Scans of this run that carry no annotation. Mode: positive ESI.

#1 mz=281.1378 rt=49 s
    69.037 11
    83.051 5
    85.030 5
    91.055 7
    105.070 12
    107.085 27
    111.043 5
    119.086 6
    129.055 8
    133.065 100
    135.081 84
    147.064 8
    281.142 85

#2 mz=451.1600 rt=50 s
    98.985 13
    208.951 7
    210.950 9
    211.954 6
    320.919 7
    321.924 12
    322.917 6
    323.920 10
    432.888 4
    433.888 100
    451.161 13

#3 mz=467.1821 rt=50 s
    88.076 1
    338.013 4
    393.084 2
    394.089 19
    407.157 1
    413.353 4
    450.146 7
    467.182 100

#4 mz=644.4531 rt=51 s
    230.247 100
    644.458 36

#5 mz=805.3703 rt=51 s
    391.176 14
    437.192 100
    805.365 28

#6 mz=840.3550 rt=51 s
    304.301 22
    408.170 4
    423.170 7
    424.161 20
    425.139 87
    425.163 17
    426.143 83
    426.203 13
    435.188 4
    437.188 13
    453.166 64
    453.189 7
    454.169 93
    455.169 87
    456.175 79
    514.321 24
    780.109 15
    840.361 100

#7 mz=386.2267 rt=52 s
    83.050 7
    133.065 11
    134.070 4
    145.102 6
    173.097 10
    175.016 4
    201.126 5
    219.099 5
    257.058 10
    313.120 97
    369.183 100

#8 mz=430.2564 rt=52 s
    88.114 9
    98.988 5
    105.071 6
    111.044 7
    119.087 4
    133.065 100
    251.128 51
    263.130 28
    279.124 61
    314.129 7
    319.924 8
    395.194 10
    413.195 93
    430.255 49

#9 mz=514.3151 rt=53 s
    83.087 3
    100.113 33
    119.086 13
    135.080 3
    281.139 2
    415.211 27
    514.315 100

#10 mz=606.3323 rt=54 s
    100.113 6
    331.130 3
    387.198 3
    395.102 6
    433.152 3
    451.165 47
    550.268 20
    606.331 100

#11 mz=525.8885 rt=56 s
    83.094 3
    93.005 6
    95.010 3
    98.987 36
    100.105 7
    100.113 5
    129.136 8
    166.041 13
    211.953 10
    320.917 24
    321.923 72
    323.918 27
    396.108 13
    452.152 28
    452.176 21
    453.172 28
    490.358 7
    525.892 100

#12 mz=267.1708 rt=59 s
    80.975 8
    98.985 100
    155.047 16
    211.109 16
    267.174 16

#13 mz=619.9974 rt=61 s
    83.087 6
    88.114 4
    100.113 73
    354.238 3
    354.279 23
    619.996 100

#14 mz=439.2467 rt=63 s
    83.054 9
    85.029 6
    100.114 9
    111.048 7
    113.061 9
    119.087 100
    129.054 5
    133.063 7
    173.140 21
    214.958 9
    261.113 79
    378.990 8
    379.021 16
    379.153 36
    439.248 40

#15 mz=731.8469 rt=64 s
    172.975 11
    282.942 6
    284.942 8
    394.911 12
    396.910 5
    714.817 100

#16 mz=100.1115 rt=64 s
    55.057 100
    83.087 73
    100.114 73

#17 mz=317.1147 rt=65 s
    136.935 6
    196.913 13
    196.954 14
    256.965 48
    282.253 4
    300.261 52
    317.119 100

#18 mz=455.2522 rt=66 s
    59.062 45
    455.252 100

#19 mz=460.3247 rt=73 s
    100.114 7
    119.086 18
    133.064 75
    135.080 12
    159.118 4
    177.129 5
    187.114 4
    231.099 14
    233.117 26
    249.112 100
    275.167 5
    291.158 13
    309.170 23
    383.189 4
    415.215 25
    425.232 16
    460.324 15

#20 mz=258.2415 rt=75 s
    57.072 5
    212.235 10
    230.248 66
    240.234 29
    241.187 3
    258.242 100

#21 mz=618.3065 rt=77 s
    104.105 4
    282.045 1
    296.058 1
    319.197 4
    319.227 1
    343.194 1
    439.202 1
    443.183 3
    455.182 4
    455.201 1
    499.196 1
    499.216 3
    502.263 8
    519.237 1
    545.151 1
    558.285 15
    559.160 4
    582.294 2
    616.304 1
    616.339 1
    618.305 100

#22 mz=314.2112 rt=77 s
    91.057 5
    119.087 100
    191.106 4
    249.165 8
    261.163 6
    279.176 14
    297.192 4
    314.216 17

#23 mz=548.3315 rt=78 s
    100.110 3
    124.998 3
    184.073 65
    243.020 5
    417.160 3
    449.188 23
    475.129 6
    487.216 4
    505.207 3
    505.231 17
    531.195 5
    548.335 100

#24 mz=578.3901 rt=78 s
    184.072 14
    502.327 7
    520.340 100
    578.393 10

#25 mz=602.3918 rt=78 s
    184.074 10
    526.332 6
    544.340 100
    602.392 10

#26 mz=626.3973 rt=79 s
    104.109 4
    113.096 14
    184.073 9
    258.280 8
    461.206 6
    503.190 7
    527.296 6
    544.333 5
    568.339 100
    626.400 85

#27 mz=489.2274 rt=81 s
    59.063 36
    105.071 5
    472.290 5
    489.228 100

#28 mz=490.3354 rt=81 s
    88.077 39
    88.113 100
    490.335 65

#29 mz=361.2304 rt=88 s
    69.000 4
    111.009 21
    129.019 75
    139.003 20
    157.014 4
    185.081 100
    240.983 5
    259.153 60
    301.208 7

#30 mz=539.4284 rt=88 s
    223.167 5
    343.263 6
    361.261 8
    371.284 11
    375.366 6
    379.293 9
    391.139 10
    391.152 8
    391.356 23
    392.356 4
    405.375 11
    441.193 23
    467.384 23
    468.385 14
    479.097 7
    486.407 28
    503.419 48
    504.398 12
    504.421 10
    521.421 100
    522.434 8
    539.428 42

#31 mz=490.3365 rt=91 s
    88.077 45
    88.113 100

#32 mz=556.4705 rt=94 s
    89.061 12
    133.086 25
    177.112 15
    327.201 4
    371.228 100
    498.346 21
    503.413 6
    521.420 19
    539.418 23

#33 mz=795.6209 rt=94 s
    184.072 5
    478.327 6
    496.339 100
    795.617 79

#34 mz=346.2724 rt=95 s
    67.056 3
    98.985 27
    109.100 3
    115.125 5
    119.084 3
    131.083 3
    174.989 18
    176.985 8
    194.023 5
    196.032 5
    214.053 10
    240.031 4
    242.000 6
    251.003 16
    252.996 19
    256.026 7
    258.034 4
    283.268 3
    284.018 13
    286.066 3
    293.239 3
    302.031 12
    328.017 4
    329.006 66
    329.083 7
    346.274 100

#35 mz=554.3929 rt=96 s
    184.073 14
    478.330 7
    496.340 100
    554.393 12

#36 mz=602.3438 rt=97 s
    58.071 3
    100.113 9
    119.088 3
    133.089 3
    240.268 19
    249.110 3
    298.313 2
    369.167 2
    378.277 6
    416.238 3
    416.261 4
    417.258 4
    437.206 5
    481.195 3
    488.242 5
    490.243 29
    492.239 13
    503.235 17
    534.291 2
    542.287 4
    544.329 4
    557.296 3
    585.440 4
    602.344 100

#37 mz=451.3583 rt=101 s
    89.059 6
    100.110 11
    101.114 9
    133.082 5
    177.111 6
    202.125 9
    244.997 11
    293.181 15
    311.004 8
    352.169 27
    391.122 29
    391.150 13
    391.169 60
    395.088 13
    407.182 22
    410.269 18
    421.225 9
    434.156 100
    434.204 53
    434.291 18
    451.363 77

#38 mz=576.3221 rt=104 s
    100.112 13
    183.041 11
    229.002 39
    379.106 12
    435.168 100
    477.216 95
    576.316 95

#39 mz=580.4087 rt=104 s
    184.073 12
    504.341 7
    522.354 100
    580.407 14

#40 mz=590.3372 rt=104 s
    100.112 5
    183.041 10
    229.002 26
    379.106 8
    435.170 100
    491.232 47
    590.333 63

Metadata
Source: Homo sapiens
Run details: material: plasma; treatment: peak exercise; method: reversed-phase LC-MS, positive mode, QTOF; clinical group: scleroderma, high risk, borderline pulmonary pressures
Dataset: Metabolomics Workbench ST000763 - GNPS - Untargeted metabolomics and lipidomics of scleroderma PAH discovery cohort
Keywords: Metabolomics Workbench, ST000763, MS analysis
